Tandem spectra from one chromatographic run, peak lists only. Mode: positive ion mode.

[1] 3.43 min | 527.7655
527.7615(100.0)|414.3165(6.1)|203.0969(5.9)|236.1017(5.8)|388.0630(5.2)|490.1022(5.2)|101.0787(5.1)|230.0906(5.1)|489.3366(4.9)|518.7451(4.9)|425.2581(4.6)|327.0964(4.5)|370.2435(4.5)|300.9915(4.4)|177.0585(4.2)|142.0774(4.1)|251.0994(4.1)|312.2083(4.1)|325.9365(4.1)|455.9334(4.1)|210.0982(3.9)|133.0483(3.8)|386.2030(3.8)|398.4165(3.8)|424.0313(3.8)|221.1270(3.7)|131.0728(3.5)|154.0867(3.5)

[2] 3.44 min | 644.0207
644.0111(100.0)|641.8869(14.5)|482.9340(12.2)|602.0139(12.2)|350.1989(11.9)|275.1017(11.3)|217.0506(11.0)|562.7042(10.5)|455.6953(9.4)|254.1581(9.1)|355.9904(9.1)|609.3506(8.8)|621.9910(8.8)|252.9948(8.5)|422.0821(8.2)|205.1212(7.9)|235.9797(7.9)|399.0145(7.9)|545.3389(7.9)|478.2714(7.6)|497.5981(7.6)|570.2808(7.6)|340.0657(7.4)|364.0487(7.4)|364.8547(7.4)|457.2197(7.4)|501.6031(7.4)|429.2337(7.1)

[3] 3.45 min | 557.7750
557.7782(100.0)|527.7682(57.9)|528.2628(41.8)|528.7651(30.8)|518.7560(25.7)|457.6985(18.8)|529.2659(16.1)|454.0645(14.7)|307.1639(14.4)|506.9835(13.0)|95.0519(12.7)|433.9410(12.0)|536.7453(12.0)|172.0360(11.6)|258.1511(11.6)|448.8832(11.3)|510.9346(11.3)|177.0527(11.0)|338.0113(11.0)|446.1928(11.0)|282.9802(10.3)|442.0220(10.3)|479.4034(10.3)|555.2157(10.3)|168.0990(9.9)|174.0307(9.9)|328.1508(9.9)|513.0424(9.9)

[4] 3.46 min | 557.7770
557.7777(100.0)|527.7653(57.1)|457.2007(40.3)|528.7637(26.4)|528.2604(24.8)|147.1191(21.8)|536.7539(21.1)|555.2774(20.5)|173.1301(14.2)|457.7169(14.2)|519.2764(13.5)|185.1334(12.5)|441.1465(12.2)|516.7584(12.2)|524.1242(11.2)|549.2672(11.2)|423.0827(10.9)|556.2150(10.9)|216.2515(10.6)|401.0536(10.6)|395.0771(9.9)|425.6821(9.9)|476.9745(9.9)|533.2189(9.9)|149.0784(9.2)|386.0937(9.2)|488.0397(8.9)|241.9900(8.6)

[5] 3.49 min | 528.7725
528.7714(100.0)|457.2100(6.4)|519.7584(3.5)|86.0981(2.2)|146.0504(1.5)|520.2628(1.3)|416.3573(1.3)|525.7275(1.3)|325.1139(1.2)|526.3247(1.2)|447.7438(1.1)|292.1764(1.1)|512.2748(1.1)|454.1083(1.0)|126.1317(1.0)|163.0599(1.0)|366.2082(1.0)|440.0761(1.0)|448.7640(1.0)|121.0980(0.9)|451.5122(0.9)|487.0637(0.9)|91.0400(0.9)|127.0381(0.9)|466.6529(0.9)|525.7663(0.9)|489.0472(0.9)|519.2365(0.9)

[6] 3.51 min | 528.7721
528.7715(100.0)|457.2094(7.1)|520.2513(4.6)|127.0409(4.4)|520.2808(4.4)|520.7597(3.6)|86.0977(3.4)|444.0468(3.0)|145.0513(2.8)|494.9586(2.8)|435.8809(2.8)|169.1352(2.7)|402.8950(2.6)|478.2603(2.6)|519.7858(2.6)|226.0793(2.5)|338.2264(2.4)|366.0456(2.4)|377.1751(2.4)|419.1323(2.4)|422.6620(2.4)|410.8309(2.3)|417.1445(2.3)|448.2348(2.3)|382.0584(2.2)|208.0907(2.1)|417.3585(2.1)|497.1089(2.1)

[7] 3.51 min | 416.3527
416.3492(100.0)|290.0996(24.3)|232.9778(16.0)|285.0193(14.7)|291.1117(13.7)|106.0605(12.5)|356.8757(11.5)|289.1313(11.2)|406.1872(11.2)|266.1423(10.9)|335.9690(10.9)|327.2335(10.5)|274.1301(10.2)|169.0894(9.9)|233.1294(9.6)|98.1054(9.3)|273.2277(9.3)|306.2295(9.3)|313.1166(9.3)|314.2070(9.3)|107.1098(8.9)|120.0858(8.9)|202.0175(8.9)|218.1834(8.9)|245.1443(8.9)|189.0177(8.6)|399.3413(8.3)|197.0795(8.0)

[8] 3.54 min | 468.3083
468.3045(100.0)|422.3009(22.7)|156.0780(16.0)|466.3006(13.5)|337.2084(11.3)|213.0923(11.0)|326.3993(10.5)|423.2951(9.4)|176.9957(9.1)|421.2155(9.1)|422.0018(9.1)|345.1230(8.8)|143.0343(8.3)|356.0824(8.3)|444.0307(8.3)|340.0690(8.0)|386.1253(8.0)|407.2590(8.0)|277.0619(7.7)|461.6727(7.7)|156.0539(7.5)|171.1136(7.5)|179.1156(7.5)|226.1519(7.5)|157.0645(7.2)|205.0997(7.2)|356.9641(7.2)|399.0057(7.2)

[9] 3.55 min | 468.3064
468.3045(100.0)|156.0753(17.0)|423.3060(17.0)|380.1585(14.4)|379.0989(13.8)|466.2805(13.8)|323.0303(13.0)|180.9382(12.7)|331.1342(11.8)|442.8156(10.7)|351.1132(10.4)|159.0300(10.1)|311.0585(10.1)|322.8588(10.1)|394.0214(9.8)|133.1051(9.2)|433.1597(9.2)|261.0783(8.9)|370.0660(8.9)|109.1019(8.6)|408.0989(8.6)|298.0490(8.4)|413.0677(8.4)|110.0708(8.1)|112.0871(8.1)|275.1555(8.1)|368.7178(8.1)|391.0587(8.1)

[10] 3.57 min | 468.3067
468.3108(100.0)|156.0754(16.7)|466.2845(15.9)|232.0697(10.5)|423.3106(9.8)|431.1217(9.8)|343.1544(9.3)|329.7978(9.0)|394.6741(8.7)|435.0566(8.7)|191.0732(8.5)|314.1114(8.5)|365.2395(8.5)|366.7745(8.5)|302.1455(8.0)|420.2873(8.0)|279.1491(7.7)|413.9853(7.7)|192.9944(7.5)|239.0233(7.5)|455.9277(7.5)|362.1701(7.2)|445.0574(7.2)|194.9386(6.9)|465.6922(6.9)|215.0254(6.7)|244.8437(6.7)|252.8745(6.7)

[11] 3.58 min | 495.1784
130.0640(100.0)|447.0082(10.7)|177.0607(10.2)|360.9995(10.2)|303.1331(9.7)|227.1170(9.4)|298.0233(9.1)|185.0641(8.9)|244.0903(8.6)|472.0644(8.6)|120.0804(8.4)|208.0625(7.8)|263.1371(7.6)|280.9167(7.6)|375.0617(7.6)|393.3882(7.6)|460.1029(7.6)|487.0040(7.3)|194.9774(7.0)|293.0160(7.0)|463.1423(7.0)|471.1039(7.0)|493.2314(7.0)|305.0961(6.8)|370.0829(6.8)|414.3839(6.8)|430.4491(6.8)|447.0493(6.8)

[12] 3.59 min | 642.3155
642.3150(100.0)|331.1133(24.6)|484.2008(22.3)|206.1210(20.4)|563.6716(19.4)|278.0645(17.1)|170.0615(15.2)|345.0963(15.2)|401.4231(14.7)|621.1750(14.7)|639.2977(14.7)|284.1927(14.2)|480.0521(14.2)|575.9932(14.2)|632.6479(14.2)|420.2964(13.7)|624.2865(13.7)|196.0728(13.3)|356.2104(13.3)|344.1547(12.8)|350.0614(12.8)|488.2884(12.8)|518.1669(12.8)|130.0515(12.3)|228.0529(12.3)|286.1252(12.3)|304.1361(12.3)|366.1787(12.3)

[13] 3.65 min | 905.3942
905.3950(100.0)|889.3705(6.6)|390.1265(6.5)|489.1841(5.0)|263.1319(4.8)|853.6041(4.8)|712.2985(4.7)|668.2625(4.6)|418.6841(4.5)|531.2433(4.5)|597.2098(4.4)|477.9328(4.2)|273.1336(4.1)|289.1682(4.1)|482.9298(4.1)|893.4384(3.8)|125.0318(3.7)|500.2708(3.7)|553.9755(3.7)|713.4371(3.7)|611.2327(3.6)|735.3562(3.6)|477.1674(3.5)|231.0915(3.4)|436.4580(3.4)|450.8629(3.4)|780.3866(3.4)|903.3200(3.4)

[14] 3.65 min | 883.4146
323.0916(100.0)|617.2548(76.2)|883.4169(76.2)|439.1834(48.0)|422.1638(32.8)|618.2540(32.1)|201.0529(22.5)|296.0972(22.2)|590.2578(19.5)|324.0939(18.2)|235.0770(13.6)|394.1656(13.6)|586.6653(13.6)|343.1656(13.2)|406.3013(13.2)|550.7677(13.2)|591.3517(13.2)|440.1993(12.2)|493.1992(12.2)|325.0983(11.9)|367.1467(11.6)|409.3427(11.6)|297.1150(11.3)|298.0992(11.3)|799.2079(11.3)|316.1400(10.9)|340.1165(10.9)|516.5159(10.9)

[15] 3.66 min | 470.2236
468.3075(100.0)|345.1437(49.9)|156.0793(29.4)|470.2207(27.7)|346.1433(17.6)|274.1292(14.7)|138.0568(14.1)|422.3019(11.8)|357.8487(11.2)|399.1233(11.2)|246.0530(10.9)|203.0826(10.7)|274.9456(10.4)|394.6818(10.4)|290.1497(10.1)|418.4855(9.8)|450.2817(9.8)|465.5251(9.2)|117.0996(8.9)|256.0607(8.9)|291.1883(8.9)|299.1198(8.9)|431.7041(8.9)|354.1834(8.6)|334.9588(8.4)|380.6895(8.4)|425.2863(8.4)|110.1061(8.1)

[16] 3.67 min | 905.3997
905.3975(100.0)|303.0400(14.4)|325.1093(14.4)|655.6566(13.5)|724.3723(12.9)|902.8297(12.3)|585.5241(12.0)|903.4088(12.0)|883.4403(11.4)|903.4451(11.4)|467.2442(11.0)|620.1097(11.0)|662.4520(10.4)|767.3364(10.1)|111.1152(9.8)|630.6949(9.8)|863.3024(9.8)|664.1323(9.5)|686.0839(9.5)|737.0541(9.5)|765.9114(9.5)|439.3173(9.2)|669.2139(9.2)|728.8875(9.2)|858.3931(9.2)|182.0476(8.9)|400.0196(8.9)|407.0523(8.9)

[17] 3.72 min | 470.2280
468.3073(100.0)|345.1433(44.5)|468.2701(29.0)|156.0739(23.6)|422.3007(20.4)|346.1485(17.9)|384.6829(11.3)|311.1647(9.8)|440.0320(9.8)|419.0861(9.3)|159.0924(9.1)|243.2103(8.6)|252.0307(8.6)|304.9814(8.6)|311.0324(8.6)|406.1603(8.6)|110.0735(8.4)|195.9599(8.1)|243.1667(7.9)|331.2122(7.9)|456.3235(7.9)|154.9299(7.6)|219.0837(7.6)|335.0921(7.6)|412.4593(7.6)|272.1239(7.4)|85.0646(7.1)|268.1248(7.1)

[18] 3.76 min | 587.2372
343.1651(100.0)|344.1668(12.1)|211.1252(8.8)|466.2354(6.1)|210.1210(3.5)|467.2406(3.5)|283.1488(3.3)

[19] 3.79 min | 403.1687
403.1653(100.0)|327.1160(28.7)|385.1503(28.1)|253.0979(26.1)|331.1032(17.9)|373.1216(17.6)|343.1397(15.9)|285.0891(13.9)|262.9450(12.8)|291.1755(11.9)|303.1859(11.9)|211.0607(11.1)|393.1613(9.9)|172.9446(9.7)|283.0004(9.7)|288.9230(9.7)|298.1018(9.7)|332.1949(9.7)|268.1334(9.4)|95.0624(9.1)|316.0988(9.1)|362.0586(9.1)|383.2792(9.1)|221.0778(8.8)|354.9952(8.8)|361.9763(8.8)|377.0131(8.8)|401.1483(8.8)

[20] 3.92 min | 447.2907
447.2892(100.0)|299.1320(10.8)|84.0798(8.2)|328.1862(7.0)|233.0203(6.6)|348.1218(6.6)|407.0142(6.6)|171.1175(6.4)|349.1342(6.4)|155.0880(6.0)|365.0533(5.8)|378.0846(5.8)|155.0381(5.6)|364.6535(5.6)|136.0596(5.4)|329.0604(5.4)|247.9603(5.2)|333.0567(5.2)|412.9488(5.2)|235.0022(5.0)|385.7054(5.0)|432.2453(5.0)|291.1974(4.8)|430.2448(4.6)|127.0400(4.4)|163.1139(4.4)|179.0924(4.4)|223.1251(4.4)

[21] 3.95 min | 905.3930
905.3895(100.0)|708.1140(16.1)|422.4633(13.9)|421.6841(12.9)|84.0468(11.7)|550.0556(11.4)|578.6564(10.4)|375.7491(10.1)|256.1584(9.8)|793.7548(9.8)|333.1591(9.5)|808.4880(9.5)|613.2570(9.1)|789.0874(9.1)|489.0285(8.8)|527.3618(8.8)|902.2811(8.8)|87.0985(8.5)|296.0281(8.5)|571.1767(8.5)|591.3180(8.5)|622.0171(8.5)|717.6172(8.5)|775.1614(8.5)|382.0665(8.2)|747.2441(8.2)|823.1920(8.2)|287.1341(7.9)

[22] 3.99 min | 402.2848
402.2864(100.0)|400.2818(15.6)|300.9959(13.5)|369.2495(12.9)|384.7770(12.6)|380.0852(11.1)|183.9498(10.8)|199.1793(10.8)|354.7082(10.8)|318.9305(10.2)|193.0485(9.9)|327.1381(9.9)|163.1458(9.6)|81.0681(9.3)|115.0496(9.3)|303.1390(9.3)|314.3022(9.3)|159.1198(9.0)|181.0915(9.0)|143.1213(8.4)|177.9753(8.4)|147.1220(8.1)|242.2814(8.1)|369.9478(8.1)|288.9235(7.8)|317.2462(7.8)|121.1021(7.5)|184.9482(7.5)

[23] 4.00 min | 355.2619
355.2585(100.0)|192.8842(13.9)|299.1957(13.5)|213.1697(12.2)|195.1385(11.5)|159.1131(11.2)|150.0374(10.8)|189.1248(10.8)|102.0571(10.5)|213.0630(10.1)|282.9512(10.1)|155.0691(9.1)|158.1052(9.1)|317.2256(9.1)|126.0891(8.8)|131.0799(8.8)|229.9126(8.8)|119.0872(8.4)|247.1760(8.4)|251.1784(8.4)|254.0499(8.4)|123.0644(8.1)|161.1251(8.1)|313.0910(8.1)|225.1579(7.8)|237.9763(7.8)|321.1500(7.8)|216.0427(7.4)

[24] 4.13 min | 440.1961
177.0538(100.0)|308.0663(33.7)|365.2778(21.4)|178.0608(20.8)|117.0341(15.5)|145.0298(15.5)|402.3154(13.5)|379.8741(12.5)|420.1563(11.9)|438.2032(11.6)|104.0512(11.2)|183.1117(11.2)|438.2615(11.2)|433.1422(10.9)|178.0195(10.6)|227.1821(10.2)|389.9837(10.2)|290.9686(9.9)|384.6798(9.9)|149.0518(9.6)|377.1893(9.6)|418.0399(9.6)|177.0266(9.2)|431.2249(9.2)|435.6862(9.2)|111.0580(8.9)|221.1650(8.9)|374.0060(8.9)

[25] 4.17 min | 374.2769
355.2566(100.0)|161.1303(52.7)|247.1697(47.4)|211.1478(43.0)|107.0868(40.3)|147.1242(37.7)|195.1348(36.0)|344.1347(30.7)|259.1695(29.8)|235.1446(28.1)|235.1966(28.1)|314.0942(28.1)|326.1806(28.1)|147.1040(26.3)|185.1305(26.3)|356.2296(26.3)|215.1553(25.4)|341.2359(25.4)|213.1484(24.6)|292.1408(23.7)|356.2619(23.7)|358.0163(23.7)|159.0946(22.8)|121.0987(21.9)|153.0392(21.9)|156.0921(21.9)|180.1109(21.9)|189.1483(21.9)

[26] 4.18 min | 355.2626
355.2607(100.0)|81.0710(27.1)|159.1140(24.8)|129.0674(20.6)|161.1317(17.3)|337.2091(15.7)|133.0999(15.0)|195.1371(14.7)|213.1646(13.4)|157.1014(13.1)|173.1318(11.4)|235.1692(11.4)|319.7628(11.4)|222.1611(11.1)|139.0662(10.5)|120.0714(10.1)|151.1536(10.1)|209.1611(10.1)|338.0079(9.8)|201.0185(9.5)|250.9456(9.5)|280.2628(9.1)|329.9985(8.8)|116.0003(8.5)|121.0975(8.5)|186.0421(8.5)|314.2268(8.5)|126.9692(8.2)

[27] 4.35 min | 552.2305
529.2119(100.0)|413.2349(47.8)|431.2434(36.4)|511.2003(34.1)|493.1920(20.7)|395.2267(17.8)|530.2234(15.5)|531.2175(13.4)|177.0562(12.8)|414.2392(8.2)|512.1915(7.7)|337.1055(7.1)|116.0392(6.6)|201.1671(6.6)|446.8253(6.6)|513.2043(6.4)|398.2410(6.2)|84.0821(6.1)|547.0026(6.1)|209.0848(5.9)|254.7975(5.9)|417.2327(5.9)|126.0231(5.7)|547.2164(5.7)|242.0970(5.5)|438.9586(5.3)|479.7015(5.3)|107.0866(5.2)

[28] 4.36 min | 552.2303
529.2155(100.0)|413.2387(55.4)|511.2041(53.4)|395.2252(48.2)|530.2234(44.6)|431.2552(25.9)|512.2046(21.5)|414.2425(19.5)|163.1545(9.9)|531.2164(9.9)|494.1965(9.4)|269.1032(8.9)|449.2561(8.5)|493.1911(7.7)|357.2132(7.5)|550.4033(7.5)|432.2477(7.3)|529.1531(7.3)|233.0873(7.0)|396.2474(7.0)|486.1898(7.0)|403.8706(6.8)|451.2776(6.8)|552.2251(6.7)|431.1901(6.2)|511.1147(6.2)|216.1803(5.8)|326.8114(5.8)

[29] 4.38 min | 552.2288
529.2164(100.0)|413.2363(68.0)|530.2188(40.6)|395.2253(30.3)|531.2120(29.8)|493.1903(26.9)|511.2067(26.9)|431.2396(19.8)|512.2135(15.2)|432.2645(12.0)|529.1282(12.0)|547.2199(10.4)|396.2310(9.9)|431.1751(9.5)|337.1704(8.5)|154.9285(7.0)|514.0967(6.7)|495.1964(6.6)|393.2148(6.0)|265.1092(5.9)|449.2549(5.1)|513.1928(5.1)|408.0394(4.9)|107.0874(4.8)|346.2256(4.8)|414.2402(4.8)|474.6548(4.8)|253.0591(4.7)

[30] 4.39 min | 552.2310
529.2131(100.0)|413.2361(30.8)|511.2068(23.8)|493.1963(20.8)|531.2194(16.1)|395.2267(14.6)|530.2224(14.2)|414.2393(11.6)|431.2434(11.0)|396.2260(8.3)|512.2120(6.7)|513.1979(5.4)|432.2483(4.8)|494.1922(4.8)|357.2818(4.3)|461.3203(4.0)|534.2416(4.0)|547.2269(3.9)|532.2233(3.8)|549.2167(3.7)|549.7009(3.6)|533.2123(3.5)|363.1202(3.4)|145.0466(3.3)|121.1013(3.2)|413.0274(3.2)|418.4390(3.1)|206.1109(3.0)

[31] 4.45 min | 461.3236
461.3236(100.0)|165.0881(8.3)|444.5135(8.3)|105.0339(8.0)|193.1280(7.1)|150.1342(6.5)|326.1078(6.5)|237.1659(6.2)|262.9209(6.2)|362.0645(6.2)|401.2341(6.2)|163.1117(5.8)|401.1881(5.8)|412.1763(5.8)|437.9919(5.8)|147.1070(5.6)|181.1025(5.6)|85.0255(5.4)|170.1084(5.4)|176.0284(5.4)|459.8139(5.4)|192.1141(5.1)|403.1913(5.1)|458.7964(5.1)|252.1758(4.9)|284.1095(4.9)|372.9102(4.9)|228.8996(4.7)

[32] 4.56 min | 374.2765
355.2630(100.0)|356.2670(23.5)|239.1789(8.9)|227.1779(7.3)|337.2509(7.2)|254.2006(7.1)|245.1554(7.0)|374.2774(5.9)|213.1655(5.5)|145.1020(4.7)|199.1475(4.4)|159.1179(4.3)|319.2433(4.3)|357.2733(3.9)|227.1443(3.7)|131.0842(3.7)|273.1848(3.6)|338.2560(3.0)

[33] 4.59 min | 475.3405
475.3386(100.0)|296.2301(10.7)|441.0265(9.0)|166.0754(8.3)|371.1495(6.6)|437.2110(6.4)|430.0332(6.2)|460.2251(6.2)|140.9961(6.0)|157.9343(6.0)|472.1940(6.0)|472.3246(6.0)|143.0042(5.8)|143.0845(5.8)|144.0125(5.8)|391.7205(5.8)|211.1464(5.3)|451.9337(5.3)|124.9878(5.1)|130.0784(5.1)|226.1095(5.1)|321.2580(5.1)|368.9127(5.1)|402.0999(5.1)|189.1608(4.9)|202.9301(4.9)|360.2009(4.9)|465.3186(4.9)

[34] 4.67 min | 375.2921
357.2788(100.0)|358.2815(20.5)|175.1509(15.5)|181.1200(13.6)|163.1134(9.9)|107.0832(9.7)|161.1305(9.5)|195.1438(9.3)|323.0356(8.3)|328.2038(8.1)|330.2672(7.4)|280.9948(7.0)|357.1920(7.0)|244.2115(6.8)|355.2645(6.8)|189.1761(6.4)|370.1161(6.4)|149.1319(6.2)|175.1313(6.2)|120.0881(5.8)|196.1431(5.8)|204.0367(5.8)|315.3664(5.8)|184.1156(5.6)|354.0157(5.6)|121.1045(5.4)|322.2632(5.4)|357.1125(5.4)

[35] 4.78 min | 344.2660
344.2664(100.0)|105.0593(71.6)|325.2546(68.2)|83.0877(65.9)|161.1328(61.4)|220.0251(51.1)|201.1655(48.9)|231.0050(43.2)|283.2331(43.2)|163.0755(42.0)|275.1998(40.9)|310.9796(38.6)|81.0734(37.5)|175.1485(37.5)|208.1365(36.4)|324.1009(34.1)|79.0560(33.0)|236.0159(33.0)|204.9618(31.8)|217.0643(31.8)|281.1375(31.8)|116.9858(30.7)|131.0884(30.7)|149.1210(30.7)|218.9982(30.7)|245.0682(30.7)|299.8878(30.7)|187.1538(29.6)

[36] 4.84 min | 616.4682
475.9868(100.0)|246.9156(87.6)|540.0060(71.0)|267.9438(67.3)|247.9337(64.2)|558.0110(62.4)|245.9349(58.0)|289.9489(55.6)|243.9424(54.9)|331.9565(53.7)|511.1993(53.7)|349.9630(52.5)|274.9362(50.6)|393.9728(50.0)|333.9519(43.8)|265.9498(43.2)|391.9686(43.2)|395.2226(42.6)|413.9738(42.0)|477.9840(38.9)|415.9648(37.6)|457.9804(37.6)|616.4650(37.0)|290.9322(35.8)|477.9484(34.0)|411.9815(31.5)|414.2403(31.5)|455.9831(30.9)

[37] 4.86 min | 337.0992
326.9230(100.0)|335.2177(85.0)|196.0238(80.0)|325.6638(80.0)|318.0604(77.5)|319.1621(77.5)|335.1983(77.5)|258.9978(75.0)|332.2943(67.5)|140.9895(62.5)|295.1842(62.5)|274.9561(60.0)|137.0123(57.5)|235.1461(57.5)|173.0107(52.5)|282.1519(52.5)|306.9806(52.5)|159.0043(50.0)|270.9529(50.0)|151.0707(47.5)|181.1200(45.0)|241.2008(45.0)|293.1134(45.0)|215.0619(42.5)|313.1357(42.5)|316.1388(40.0)

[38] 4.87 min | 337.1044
337.1036(100.0)|335.2150(11.1)|228.1456(4.9)|298.0641(4.3)|294.0974(4.1)|249.0803(4.0)|183.1194(3.9)|235.1263(3.6)|254.9426(3.6)|297.2319(3.5)|314.0108(3.2)|148.0080(3.1)|158.9981(3.1)|325.2034(3.1)|174.8814(2.9)|257.0762(2.9)|107.0862(2.8)|224.9795(2.8)|121.1021(2.5)|176.1147(2.5)|215.9964(2.5)|237.0762(2.5)|261.1449(2.5)|297.8810(2.3)

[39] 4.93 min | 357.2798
357.2759(100.0)|229.1974(17.6)|355.2845(10.7)|257.2259(10.5)|119.0856(10.2)|121.0729(9.1)|201.1631(9.1)|215.1800(9.1)|191.0405(8.5)|267.9216(8.5)|189.1605(8.2)|247.1654(8.0)|339.2735(7.8)|157.1357(7.6)|308.1296(7.6)|252.9932(7.3)|175.1494(7.1)|221.1553(7.1)|244.1769(7.1)|163.0804(6.5)|198.9947(6.5)|326.0053(6.5)|132.9894(6.2)|217.1148(6.2)|261.1441(6.2)|130.0775(6.0)|162.0455(6.0)|275.1870(6.0)

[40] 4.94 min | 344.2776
344.2820(100.0)|285.2015(10.7)|85.0266(9.6)|325.2517(9.4)|287.2094(7.6)|153.0217(7.4)|323.9875(7.4)|323.9057(7.2)|86.0991(6.7)|183.0000(6.7)|269.1019(6.0)|163.0746(5.6)|240.2305(5.6)|282.0894(5.6)|325.1913(5.6)|97.1001(5.4)|324.0496(5.4)|135.1166(5.1)|301.1012(5.1)|148.8930(4.9)|172.9464(4.9)|331.2099(4.9)|105.0328(4.7)|342.6917(4.7)|311.2602(4.3)|320.6604(4.3)|225.1076(3.8)|277.1266(3.8)

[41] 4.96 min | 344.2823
344.2832(100.0)|85.0300(30.3)|307.9909(11.2)|109.1014(9.4)|243.1784(9.4)|190.0058(9.1)|214.0004(9.1)|227.0640(9.1)|241.0342(8.2)|246.9991(7.9)|152.0536(7.3)|263.0735(7.3)|212.0720(7.0)|286.1063(7.0)|136.9330(6.7)|162.1095(6.7)|163.0724(6.7)|165.1547(6.7)|295.0220(6.7)|240.0456(5.8)|251.2368(5.5)|325.2202(5.5)|174.9476(5.2)|144.0973(4.8)|239.0526(4.8)|282.2631(4.8)

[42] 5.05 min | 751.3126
437.1964(100.0)|438.2014(40.2)|420.1644(11.2)|702.3334(11.2)|299.1584(10.7)|645.3799(10.7)|693.1857(9.3)|709.0109(9.0)|362.1003(8.7)|747.3824(8.7)|618.6321(8.5)|669.3486(7.9)|123.0643(7.6)|340.8532(7.6)|417.0125(7.6)|448.4770(7.6)|614.8549(7.6)|642.1169(7.6)|593.8696(7.4)|443.3887(7.1)|591.7742(7.1)|621.3305(7.1)|703.1822(7.1)|169.0159(6.8)|208.0110(6.8)|427.6547(6.8)|341.1911(6.6)|357.9911(6.6)

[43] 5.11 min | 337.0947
335.1946(100.0)|126.0201(79.2)|173.0938(79.2)|331.2006(75.5)|179.0062(71.7)|201.1360(56.6)|271.0073(52.8)|155.0466(49.0)|257.1625(49.0)|258.0757(47.2)|84.9571(45.3)|247.0795(45.3)|162.1360(41.5)|308.9277(41.5)|217.0728(39.6)|275.0013(37.7)|279.1139(37.7)|331.9107(37.7)|305.2518(35.9)|318.2490(34.0)|201.0048(32.1)|319.1963(32.1)

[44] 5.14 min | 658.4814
117.0910(100.0)|175.1328(38.9)|658.4876(18.1)|349.2534(14.6)|234.1748(14.1)|493.2631(11.3)|586.6555(10.8)|233.1726(10.3)|571.9838(8.8)|260.9761(8.3)|230.9020(8.0)|173.0982(7.8)|369.0449(7.8)|546.5502(7.8)|165.0761(7.5)|240.0456(7.3)|494.2880(7.3)|465.7985(7.0)|193.0405(6.8)|474.9943(6.8)|302.1409(6.5)|367.2760(6.5)|564.0269(6.5)|604.4114(6.5)|126.0563(6.3)|170.9894(6.3)|226.9307(6.3)|266.9833(6.3)

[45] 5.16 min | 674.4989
674.5038(100.0)|657.4764(87.5)|413.2210(62.5)|615.2181(60.9)|626.0787(56.2)|228.0675(51.6)|343.0928(50.0)|553.8583(50.0)|584.3628(50.0)|605.5880(50.0)|433.2980(48.4)|540.8666(46.9)|551.2339(46.9)|485.9220(45.3)|567.0131(45.3)|606.2784(45.3)|307.0565(42.2)|319.1871(42.2)|320.1659(42.2)|605.2170(42.2)|295.2223(40.6)|510.7342(40.6)|578.1921(40.6)|607.4326(40.6)|628.4044(40.6)|653.2734(40.6)|448.2434(39.1)|123.0339(37.5)

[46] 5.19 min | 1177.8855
357.2787(100.0)|785.5925(28.3)|358.2827(27.0)|786.5988(16.5)|375.2894(9.5)|359.2857(3.6)|787.6011(3.3)|339.2702(3.0)

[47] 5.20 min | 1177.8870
357.2793(100.0)|785.5911(42.7)|358.2842(24.4)|786.5947(19.8)|375.2850(12.3)|787.5983(8.0)|376.2947(4.2)|339.2663(3.3)

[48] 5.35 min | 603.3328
188.0913(100.0)|299.2584(98.3)|165.0894(50.3)|584.3195(49.9)|518.2859(47.8)|566.3007(39.0)|603.3282(28.1)|300.2601(25.2)|585.3334(18.2)|519.2908(16.4)|548.3051(15.5)|152.0728(14.0)|206.0975(12.6)|122.0602(11.5)|276.0666(11.3)|500.2771(10.9)|170.0870(9.9)|341.3062(9.9)|140.0720(9.4)|567.3095(9.4)|220.0391(9.0)|549.2936(8.4)|294.0811(7.8)|431.3301(6.9)|342.2536(6.7)|427.0535(6.5)|134.0609(6.3)|374.2721(6.3)

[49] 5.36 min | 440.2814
299.2580(100.0)|438.3180(17.6)|300.2602(15.8)|95.0891(8.8)|266.2745(7.3)|86.0719(6.0)|143.1051(5.8)|367.1307(5.8)|258.1161(5.7)|424.3925(5.7)|299.1863(5.5)|188.0131(5.3)|438.3879(5.3)|422.3643(5.2)|85.0298(5.0)|81.0717(4.7)|385.3387(4.7)|201.0119(4.5)|216.0625(4.5)|299.1608(4.5)|366.2089(4.5)|362.1451(4.3)|137.1224(4.2)|363.2177(4.2)|269.2591(4.0)|413.8397(4.0)|438.1920(4.0)|369.1812(3.8)

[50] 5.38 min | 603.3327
299.2581(100.0)|518.2891(53.6)|188.0929(51.5)|603.3322(38.5)|566.3103(33.8)|170.0826(24.6)|584.3317(24.3)|140.0732(19.6)|585.3271(18.4)|519.2919(16.1)|300.2579(13.5)|567.3182(13.5)|122.0576(13.0)|152.0717(12.8)|341.3065(12.5)|206.1044(12.1)|500.2852(9.2)|166.0959(9.0)|413.2559(9.0)|250.0882(8.7)|363.9267(8.7)|122.0412(8.3)|220.0333(8.0)|344.2703(8.0)|142.0808(7.8)|190.0956(7.6)|575.8447(7.6)|318.8725(7.3)

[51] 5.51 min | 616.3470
313.2713(100.0)|616.3541(74.4)|540.0075(52.6)|247.9335(47.9)|246.9242(46.4)|304.0770(46.4)|243.9372(46.0)|245.9324(42.7)|286.0678(39.8)|477.9874(37.0)|314.2770(36.5)|558.0046(35.1)|391.9809(34.6)|329.9606(30.3)|274.9294(28.9)|285.9513(28.4)|290.9222(28.4)|457.9783(28.4)|289.9463(28.0)|413.9747(28.0)|580.3187(28.0)|475.9910(27.5)|244.9200(25.6)|269.9318(24.6)|220.0444(24.2)|396.9503(23.7)|168.9791(22.8)|241.9443(22.8)

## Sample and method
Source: Homo sapiens
Mass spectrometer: impact
Preparation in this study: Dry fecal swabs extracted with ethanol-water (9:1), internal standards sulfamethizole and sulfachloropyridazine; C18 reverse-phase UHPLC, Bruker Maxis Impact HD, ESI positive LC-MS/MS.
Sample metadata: material: feces; method: C18 reverse phase, ESI positive, Maxis Impact HD; extract: ethanol-water (9:1); clinical group: healthy; time: day 12
Project: Malawi Legume Study
Accession: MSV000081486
